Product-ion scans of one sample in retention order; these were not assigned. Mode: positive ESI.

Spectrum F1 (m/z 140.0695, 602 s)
122.0640 (5), 140.0683 (100)

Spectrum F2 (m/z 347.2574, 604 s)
86.0981 (3), 173.1307 (3), 188.1512 (4), 200.1387 (3), 231.1627 (3), 273.2570 (3), 283.2131 (4), 302.9338 (4), 304.9811 (3), 318.2116 (4), 328.2913 (5), 340.2334 (4), 345.2435 (7), 347.2582 (100)

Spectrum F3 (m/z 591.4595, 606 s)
293.2100 (5), 321.2374 (4), 433.2394 (2), 445.2086 (2), 446.2155 (2), 447.2239 (4), 448.2256 (2), 460.2272 (3), 461.2360 (4), 491.2362 (2), 505.2347 (3), 533.2538 (7), 534.2570 (3), 591.4608 (100)

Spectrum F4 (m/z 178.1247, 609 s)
104.0515 (7), 112.9865 (9), 119.0518 (16), 137.9219 (10), 159.0073 (8), 167.0299 (8), 178.1264 (100)

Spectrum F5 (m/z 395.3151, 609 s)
121.1061 (4), 125.0953 (3), 147.1192 (3), 196.0857 (3), 218.1657 (5), 224.0755 (3), 331.1773 (3), 339.2829 (3), 349.2862 (3), 363.2880 (3), 379.3197 (4), 393.2624 (4), 393.3053 (8), 395.3135 (100)

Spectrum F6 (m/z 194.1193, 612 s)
107.0473 (7), 123.9744 (6), 135.0435 (11), 147.1194 (6), 194.1209 (100)

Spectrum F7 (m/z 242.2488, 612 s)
131.0846 (7), 142.0373 (8), 147.1224 (7), 180.1347 (7), 181.1225 (9), 197.1281 (11), 223.1479 (15), 231.1753 (10), 242.2525 (100)

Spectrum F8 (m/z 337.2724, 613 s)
112.9902 (7), 148.0385 (7), 180.1304 (17), 189.0063 (7), 195.1388 (6), 205.0540 (6), 207.1769 (6), 217.1417 (6), 225.1414 (7), 248.1508 (9), 251.1206 (7), 335.3817 (10), 335.7685 (6), 337.2755 (100)

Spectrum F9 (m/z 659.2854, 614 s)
337.0256 (5), 337.1448 (5), 337.2356 (5), 339.2893 (21), 340.2918 (16), 345.2133 (7), 347.2559 (5), 582.2432 (5), 583.2557 (7), 639.3013 (5), 656.4555 (8), 657.4134 (7), 657.4563 (8), 659.2885 (100)

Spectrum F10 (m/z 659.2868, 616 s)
151.0427 (3), 337.2708 (4), 339.2874 (54), 340.2885 (21), 341.2924 (8), 345.2091 (4), 347.2556 (6), 348.2607 (4), 582.2505 (4), 639.3126 (6), 656.4562 (13), 657.3870 (5), 657.4756 (10), 659.2867 (100)

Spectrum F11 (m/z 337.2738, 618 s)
121.8598 (2), 137.0751 (1), 155.8447 (1), 179.0924 (1), 205.0415 (1), 236.1123 (1), 264.2506 (1), 295.2106 (1), 313.2045 (2), 331.2158 (3), 335.1896 (1), 335.2619 (2), 335.3038 (2), 337.2744 (100)

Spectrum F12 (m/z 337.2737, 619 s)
85.1011 (4), 121.1020 (5), 164.1559 (6), 185.0129 (4), 196.1471 (4), 263.2441 (4), 294.2357 (6), 303.7385 (6), 313.1980 (4), 318.2536 (4), 318.3010 (5), 333.2230 (5), 335.2510 (4), 337.2717 (100)

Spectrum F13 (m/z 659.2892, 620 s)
247.2349 (4), 311.2938 (15), 339.2863 (13), 351.2898 (4), 379.2525 (7), 638.3069 (4), 639.3105 (8), 640.3178 (4), 655.4534 (4), 656.3864 (6), 656.4539 (10), 657.4456 (16), 657.4746 (15), 659.2899 (100)

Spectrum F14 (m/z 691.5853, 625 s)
184.0740 (5), 281.2495 (3), 299.2601 (2), 351.2888 (100), 352.2927 (20), 355.2805 (2), 357.2791 (7), 363.2878 (20), 364.2957 (6), 365.3038 (21), 366.3134 (4), 367.3065 (3), 688.5010 (7), 689.4571 (3)

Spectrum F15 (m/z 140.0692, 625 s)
138.9806 (6), 139.0831 (6), 139.1031 (10), 140.0701 (100), 140.1082 (6)

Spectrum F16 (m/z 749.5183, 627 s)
184.0748 (8), 311.3002 (4), 351.2904 (8), 365.2663 (16), 367.2692 (4), 393.2991 (6), 407.2449 (9), 418.3012 (4), 435.2765 (4), 745.4632 (4), 746.5311 (4), 747.4963 (8), 747.5395 (6), 749.5214 (100)

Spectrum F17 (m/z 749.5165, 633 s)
184.0745 (9), 337.2418 (3), 349.2768 (5), 387.2925 (3), 391.2800 (4), 392.2899 (3), 407.2403 (4), 435.2743 (11), 495.3328 (3), 746.5027 (5), 746.6056 (6), 747.4843 (4), 747.5493 (4), 749.5168 (100)

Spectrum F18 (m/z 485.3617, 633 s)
183.0451 (3), 184.0784 (2), 221.0819 (2), 341.3149 (3), 447.2875 (2), 447.3362 (2), 449.3016 (2), 465.3394 (4), 465.3738 (3), 482.3694 (6), 483.2251 (3), 483.2611 (2), 483.3452 (70), 485.3614 (100)

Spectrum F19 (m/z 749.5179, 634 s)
184.0758 (7), 307.2835 (3), 337.2346 (7), 391.2806 (5), 418.3320 (3), 435.2736 (16), 436.2774 (4), 438.3764 (3), 705.5397 (3), 746.5637 (8), 747.3717 (3), 747.5041 (5), 747.5536 (5), 749.5222 (100)

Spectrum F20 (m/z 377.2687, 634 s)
85.0915 (11), 127.0069 (9), 151.1007 (14), 159.1247 (9), 179.1429 (28), 195.0644 (15), 199.0031 (8), 217.0239 (9), 301.1088 (11), 339.1852 (23), 357.1947 (30), 359.2991 (10), 375.2720 (11), 377.2743 (100)

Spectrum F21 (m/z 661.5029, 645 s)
321.2426 (6), 337.2382 (32), 338.2359 (9), 383.1388 (16), 396.2254 (5), 495.2678 (9), 496.2695 (5), 520.4783 (5), 607.3876 (7), 658.4594 (12), 658.5010 (9), 659.4280 (9), 659.4885 (43), 661.5042 (100)

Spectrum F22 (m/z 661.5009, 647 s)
145.1050 (4), 184.0783 (3), 299.2513 (3), 337.2370 (62), 338.2407 (12), 347.2571 (11), 348.2601 (8), 439.1914 (3), 496.2668 (3), 551.3315 (3), 607.3875 (4), 658.4908 (5), 659.4831 (10), 661.5012 (100)

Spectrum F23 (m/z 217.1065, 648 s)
112.0743 (5), 133.9069 (10), 177.9632 (15), 217.1076 (100)

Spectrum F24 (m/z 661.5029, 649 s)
135.1187 (2), 337.2379 (69), 338.2422 (15), 347.2576 (20), 348.2601 (2), 383.1407 (1), 551.3344 (2), 658.4745 (2), 659.4803 (5), 661.5037 (100)

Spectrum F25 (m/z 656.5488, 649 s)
95.0875 (8), 109.1003 (11), 121.1005 (12), 149.1001 (8), 261.2271 (27), 279.2368 (27), 297.2468 (43), 298.2481 (8), 307.2658 (8), 315.2579 (33), 325.2782 (31), 337.2406 (100), 347.2540 (20), 656.5479 (8)

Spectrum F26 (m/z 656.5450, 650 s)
165.1311 (8), 173.1217 (10), 243.2167 (9), 261.2230 (15), 279.2355 (50), 280.2401 (9), 297.2502 (46), 307.2586 (12), 315.2544 (39), 325.2750 (30), 337.2362 (100), 347.2574 (17), 653.3513 (9), 653.4460 (12)

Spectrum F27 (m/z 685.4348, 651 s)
94.0056 (5), 95.0853 (8), 189.0933 (8), 283.2927 (5), 299.2540 (5), 313.2766 (12), 384.1504 (5), 421.0101 (5), 647.5177 (6), 682.4455 (6), 682.5232 (6), 683.4684 (7), 683.5187 (5), 685.4301 (100)

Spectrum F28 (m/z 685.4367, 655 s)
86.0943 (5), 129.1063 (4), 143.1040 (4), 279.2324 (4), 313.2908 (5), 357.2904 (5), 439.2025 (4), 496.2696 (5), 609.4071 (7), 636.4164 (5), 664.4833 (4), 665.4443 (5), 683.4755 (7), 685.4370 (100)

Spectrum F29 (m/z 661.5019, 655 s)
327.0811 (9), 337.2388 (94), 338.2421 (21), 339.2432 (6), 347.2614 (7), 348.2581 (6), 383.1370 (9), 439.1974 (6), 496.2834 (6), 524.5059 (6), 551.3301 (7), 658.4902 (7), 659.4872 (21), 661.5027 (100)

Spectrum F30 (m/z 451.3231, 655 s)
97.1010 (10), 98.9838 (16), 111.1153 (13), 153.1668 (7), 155.0134 (82), 168.0714 (6), 173.0198 (6), 183.0449 (100), 431.3688 (7), 438.3485 (8), 448.3082 (6), 449.3111 (9), 449.3558 (7), 451.3195 (38)

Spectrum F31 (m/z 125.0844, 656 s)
115.9647 (14), 125.0810 (100)

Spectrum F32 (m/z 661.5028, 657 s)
125.0944 (6), 216.0625 (6), 290.7245 (5), 337.2369 (87), 338.2415 (8), 347.2573 (10), 439.1870 (6), 495.2701 (10), 496.2710 (5), 524.5068 (7), 551.3376 (11), 658.4690 (7), 659.4856 (28), 661.5009 (100)

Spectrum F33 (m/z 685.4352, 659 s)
148.0072 (3), 161.1362 (4), 184.0740 (4), 239.0745 (3), 245.1541 (5), 313.2724 (4), 335.2936 (4), 355.2639 (15), 653.5216 (7), 664.4534 (5), 665.4532 (4), 683.4417 (3), 683.4974 (6), 685.4359 (100)

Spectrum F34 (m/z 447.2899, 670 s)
98.9831 (3), 155.0120 (13), 165.0967 (3), 183.0414 (15), 188.0448 (4), 189.0490 (3), 205.1266 (3), 427.3585 (5), 428.3601 (5), 429.3713 (5), 444.4229 (3), 445.3347 (4), 445.3683 (5), 447.2867 (100)

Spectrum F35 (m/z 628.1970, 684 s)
223.0663 (44), 224.0668 (13), 225.0461 (33), 281.0527 (14), 285.0128 (29), 297.0869 (16), 299.0633 (46), 355.0712 (49), 356.0671 (14), 371.1040 (100), 372.1044 (26), 373.0997 (12), 445.1231 (29), 446.1208 (15)

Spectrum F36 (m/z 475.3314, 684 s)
183.0488 (3), 187.1063 (3), 204.1401 (2), 215.1312 (4), 216.1384 (3), 228.1415 (7), 242.1612 (5), 243.1604 (4), 244.1769 (3), 258.1880 (100), 259.1909 (21), 365.3089 (3), 473.2983 (15), 475.3263 (13)

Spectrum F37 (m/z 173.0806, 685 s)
84.9599 (10), 113.9422 (9), 127.0527 (12), 130.0619 (13), 139.9832 (8), 142.0513 (9), 151.9424 (8), 173.0811 (100)

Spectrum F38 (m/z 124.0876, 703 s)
123.0538 (2), 123.0936 (11), 124.0399 (73), 124.0883 (100)

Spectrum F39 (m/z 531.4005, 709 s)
119.0717 (4), 126.0630 (4), 210.0893 (4), 243.1644 (4), 343.1866 (7), 370.3492 (5), 395.3123 (4), 399.2677 (6), 482.1649 (5), 492.2284 (5), 495.2912 (9), 528.3714 (5), 529.4085 (4), 531.3994 (100)

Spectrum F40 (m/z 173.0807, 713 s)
130.0611 (12), 151.9276 (5), 173.0810 (100)

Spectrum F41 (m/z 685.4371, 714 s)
161.1349 (3), 184.0732 (12), 250.2545 (4), 347.2537 (4), 391.2595 (3), 406.2838 (4), 485.3629 (3), 488.4725 (3), 554.2485 (3), 583.3945 (3), 665.9277 (3), 682.5002 (3), 683.4468 (5), 685.4340 (100)

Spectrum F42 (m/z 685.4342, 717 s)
117.0876 (4), 151.0779 (5), 184.0750 (10), 406.1063 (3), 475.0229 (3), 499.3774 (3), 548.5058 (4), 665.4468 (5), 668.4980 (4), 680.2112 (3), 682.4980 (5), 683.4827 (13), 683.5310 (5), 685.4323 (100)

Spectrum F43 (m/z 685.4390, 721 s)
91.0630 (3), 184.0716 (3), 197.1572 (3), 279.2307 (5), 361.2355 (4), 495.2730 (3), 498.8466 (3), 542.4845 (3), 553.3343 (3), 665.4689 (3), 682.5374 (3), 683.4905 (6), 683.5280 (7), 685.4402 (100)

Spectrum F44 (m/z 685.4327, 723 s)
108.0848 (3), 117.0930 (4), 142.1039 (4), 158.0402 (3), 184.0756 (18), 262.2495 (4), 313.2807 (4), 361.2445 (4), 387.2296 (4), 495.2553 (3), 682.9458 (4), 683.4881 (6), 683.5321 (3), 685.4384 (100)

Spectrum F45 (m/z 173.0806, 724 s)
85.0627 (7), 114.0705 (4), 128.0987 (7), 130.0620 (11), 133.9359 (9), 157.0900 (10), 161.0256 (10), 173.0802 (100)

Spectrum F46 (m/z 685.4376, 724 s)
120.9689 (3), 149.0953 (3), 184.0746 (11), 238.1034 (3), 244.1706 (3), 247.8346 (3), 251.2647 (3), 283.2342 (3), 339.2980 (4), 473.9634 (3), 503.0266 (3), 683.4839 (7), 683.5235 (5), 685.4326 (100)

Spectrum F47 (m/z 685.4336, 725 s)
184.0746 (8), 218.1563 (4), 259.1625 (3), 386.2383 (2), 550.5293 (2), 553.3301 (2), 593.4082 (2), 664.4526 (3), 665.4832 (4), 682.5735 (3), 682.6541 (4), 683.4950 (8), 683.6448 (3), 685.4367 (100)

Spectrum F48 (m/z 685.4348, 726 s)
99.0808 (6), 184.0754 (7), 200.1292 (3), 208.8673 (4), 295.0920 (3), 356.0737 (4), 418.1730 (3), 440.2145 (3), 481.2516 (4), 683.4180 (3), 683.4749 (8), 683.5772 (4), 683.6356 (3), 685.4332 (100)

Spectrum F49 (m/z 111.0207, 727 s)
88.0028 (16), 88.9994 (16), 97.0091 (100), 97.1220 (12), 98.0074 (12), 100.0157 (21), 101.0133 (14), 106.0155 (65), 107.0089 (19), 109.0207 (37)

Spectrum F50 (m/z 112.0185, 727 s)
88.0025 (29), 88.9987 (56), 97.0092 (100), 98.0076 (60), 99.0069 (38), 100.0102 (53), 101.0138 (24), 106.0162 (35), 107.0142 (78), 108.9222 (44), 109.0173 (38), 110.0142 (37)

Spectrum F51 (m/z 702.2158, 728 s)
223.0675 (71), 225.0459 (65), 285.0084 (41), 297.0839 (23), 299.0621 (70), 355.0714 (90), 356.0753 (39), 359.0279 (25), 371.1035 (100), 372.1107 (22), 373.0948 (26), 429.0932 (44), 445.1203 (33), 446.1279 (26)

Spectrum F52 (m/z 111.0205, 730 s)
88.0026 (74), 97.0079 (46), 98.0065 (30), 100.0117 (49), 105.9913 (17), 106.0161 (100), 107.0145 (32), 109.0224 (59)

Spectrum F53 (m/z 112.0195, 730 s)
88.0026 (16), 89.0023 (36), 97.0086 (100), 98.0043 (13), 100.0131 (8), 106.0149 (32), 107.0136 (26), 109.0190 (94), 110.0163 (27)

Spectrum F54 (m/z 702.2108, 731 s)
167.0579 (32), 223.0682 (78), 281.0517 (24), 285.0121 (37), 297.0906 (46), 299.0634 (92), 355.0740 (83), 359.0296 (43), 360.0294 (24), 371.1042 (100), 372.1031 (29), 429.0930 (36), 445.1202 (78), 446.1226 (43)

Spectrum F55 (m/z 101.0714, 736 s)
98.0034 (5), 101.0719 (100)

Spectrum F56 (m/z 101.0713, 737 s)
76.5723 (5), 101.0717 (100)

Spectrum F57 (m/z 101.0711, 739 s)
88.9835 (5), 101.0718 (100)

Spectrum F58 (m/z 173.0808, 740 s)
75.0260 (9), 80.9489 (8), 130.0594 (14), 133.0562 (9), 173.0812 (100)

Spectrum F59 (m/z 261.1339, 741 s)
117.9584 (7), 136.0880 (8), 147.0786 (7), 201.0946 (5), 219.1393 (5), 233.8820 (5), 261.1308 (100)

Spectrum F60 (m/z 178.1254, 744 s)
119.0505 (14), 138.0913 (4), 148.0850 (4), 152.1181 (7), 160.0840 (9), 162.0773 (6), 166.9633 (4), 178.1248 (100)

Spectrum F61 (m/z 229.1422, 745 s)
80.9469 (5), 119.9736 (7), 134.0251 (6), 137.9832 (5), 145.9566 (6), 170.1908 (4), 182.8930 (4), 184.8900 (8), 185.8843 (5), 189.1113 (8), 210.1018 (4), 229.1441 (100)

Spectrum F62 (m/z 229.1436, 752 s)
116.0712 (8), 119.9749 (10), 130.0882 (5), 148.0880 (11), 163.9416 (5), 173.0704 (7), 185.9622 (8), 189.1041 (8), 190.1021 (11), 204.9891 (7), 211.1259 (9), 229.1421 (100)

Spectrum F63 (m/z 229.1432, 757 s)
80.9415 (8), 119.9753 (8), 141.9901 (8), 148.0765 (8), 160.0885 (8), 163.9678 (9), 169.0916 (11), 181.9819 (8), 184.8813 (9), 186.1143 (8), 186.1505 (8), 189.1169 (9), 211.1412 (9), 229.1423 (100)

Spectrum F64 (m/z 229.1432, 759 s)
90.9737 (4), 162.9073 (5), 163.0077 (3), 163.9677 (4), 169.9577 (3), 181.9797 (5), 183.9742 (6), 184.8893 (11), 186.9828 (9), 227.1127 (4), 229.1445 (100)

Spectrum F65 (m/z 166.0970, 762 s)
83.0530 (13), 107.0527 (10), 120.0837 (9), 124.0892 (28), 125.0812 (33), 135.0896 (9), 149.0211 (11), 166.1009 (100)

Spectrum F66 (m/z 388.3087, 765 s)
106.0661 (100), 107.0687 (25), 107.9681 (5), 137.0625 (7), 144.8627 (3), 162.9698 (3), 199.0257 (4), 296.3271 (6), 329.3257 (4), 341.1841 (4), 345.7863 (3), 354.3273 (6), 386.2578 (6), 388.3070 (9)

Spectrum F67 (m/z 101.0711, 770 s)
100.0781 (8), 101.0718 (100)

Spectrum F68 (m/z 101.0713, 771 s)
89.0041 (9), 101.0707 (100)

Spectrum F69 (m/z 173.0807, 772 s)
126.0920 (6), 130.0607 (15), 132.9943 (9), 170.9795 (10), 173.0821 (100)

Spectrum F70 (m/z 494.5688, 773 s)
133.0883 (2), 187.0402 (4), 205.0481 (1), 216.1398 (2), 234.1106 (2), 241.2903 (2), 242.2882 (2), 270.2939 (2), 282.3137 (2), 453.3383 (13), 454.3406 (2), 473.7953 (2), 478.3081 (2), 494.5703 (100)

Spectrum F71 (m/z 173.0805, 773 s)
116.9719 (10), 119.0873 (7), 130.0638 (24), 143.0559 (8), 173.0811 (100)

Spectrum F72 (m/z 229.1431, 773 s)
76.9315 (7), 83.0870 (6), 144.0831 (7), 145.9464 (8), 158.9634 (7), 162.9743 (8), 163.0021 (10), 163.9743 (7), 184.9001 (16), 186.9782 (10), 187.1245 (6), 188.0717 (7), 190.9044 (8), 229.1436 (100)

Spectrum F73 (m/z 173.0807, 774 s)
86.0953 (12), 128.1071 (8), 130.0610 (12), 132.1031 (7), 151.9449 (12), 173.0835 (100)

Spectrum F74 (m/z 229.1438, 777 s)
116.0674 (32), 119.9772 (100), 121.9812 (38), 149.0750 (30), 162.9138 (25), 162.9991 (45), 163.9427 (22), 163.9687 (45), 169.9896 (22), 181.9749 (45), 184.8865 (68), 186.0842 (38), 186.9783 (15), 227.0231 (29)

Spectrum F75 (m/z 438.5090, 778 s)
76.0411 (4), 110.1045 (3), 147.0023 (5), 173.0190 (4), 176.0709 (3), 177.0912 (2), 275.2341 (3), 304.2355 (3), 349.0698 (2), 353.2264 (3), 365.1898 (4), 397.0198 (3), 419.3271 (3), 438.5044 (100)

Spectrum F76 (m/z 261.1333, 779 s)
115.9652 (9), 133.1046 (10), 142.0497 (9), 156.0117 (9), 164.0750 (11), 189.0901 (12), 233.9066 (5), 238.0057 (9), 261.1328 (100)

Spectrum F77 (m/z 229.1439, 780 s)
115.9648 (3), 119.9770 (3), 129.0086 (3), 129.9718 (4), 141.9839 (2), 148.0918 (8), 166.9682 (4), 175.0467 (3), 184.8912 (9), 186.9843 (11), 190.1074 (5), 204.9929 (5), 213.1601 (4), 229.1446 (100)

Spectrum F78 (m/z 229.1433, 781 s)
80.9477 (5), 90.9776 (7), 119.9717 (8), 131.0365 (9), 142.9962 (5), 148.0848 (5), 162.0567 (5), 163.9616 (4), 181.9773 (9), 188.9789 (6), 189.1126 (6), 211.1229 (5), 214.9786 (5), 229.1431 (100)

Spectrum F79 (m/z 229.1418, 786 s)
100.0749 (10), 129.9722 (7), 145.9552 (16), 149.0803 (7), 163.9704 (22), 181.9735 (9), 184.8720 (7), 186.9547 (10), 186.9828 (7), 189.1231 (12), 229.1410 (100)

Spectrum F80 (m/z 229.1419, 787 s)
145.9542 (9), 146.9619 (8), 148.0868 (8), 163.9735 (6), 170.9774 (7), 174.1060 (5), 181.9752 (12), 182.8945 (5), 184.8898 (15), 186.9804 (6), 190.0920 (5), 200.9752 (6), 205.0033 (5), 229.1412 (100)

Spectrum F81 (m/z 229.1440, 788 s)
86.0966 (10), 90.9777 (9), 92.9796 (4), 111.0439 (10), 142.9932 (9), 149.0721 (7), 159.0901 (5), 162.0537 (9), 163.9634 (6), 184.8897 (7), 186.9865 (4), 211.1270 (8), 229.1440 (100)

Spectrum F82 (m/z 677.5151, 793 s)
215.1503 (4), 285.2463 (4), 348.2527 (4), 355.2693 (4), 435.2850 (10), 447.2960 (5), 505.3383 (4), 590.4784 (8), 592.4625 (6), 602.0267 (5), 659.4943 (5), 674.5414 (14), 675.5446 (13), 677.5065 (100)

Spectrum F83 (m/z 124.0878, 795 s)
83.0581 (1), 124.0879 (100)

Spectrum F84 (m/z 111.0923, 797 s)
88.0037 (76), 97.0092 (31), 98.9759 (35), 100.0089 (20), 111.0887 (100)

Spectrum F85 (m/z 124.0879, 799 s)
80.0479 (3), 124.0876 (100)

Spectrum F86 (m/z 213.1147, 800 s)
124.0797 (8), 130.0892 (29), 139.0775 (13), 195.1227 (5), 213.1157 (100)

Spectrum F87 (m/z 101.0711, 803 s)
100.0754 (14), 100.1153 (6), 101.0716 (100)

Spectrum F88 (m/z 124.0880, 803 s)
84.0427 (2), 124.0882 (100)

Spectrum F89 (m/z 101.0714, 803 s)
100.0752 (11), 101.0716 (100)

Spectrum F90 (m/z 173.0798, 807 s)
130.0594 (11), 144.0813 (5), 173.0794 (100)

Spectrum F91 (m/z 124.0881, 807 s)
83.0596 (1), 124.0876 (100)

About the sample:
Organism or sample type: Mus musculus
MS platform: maXis
Study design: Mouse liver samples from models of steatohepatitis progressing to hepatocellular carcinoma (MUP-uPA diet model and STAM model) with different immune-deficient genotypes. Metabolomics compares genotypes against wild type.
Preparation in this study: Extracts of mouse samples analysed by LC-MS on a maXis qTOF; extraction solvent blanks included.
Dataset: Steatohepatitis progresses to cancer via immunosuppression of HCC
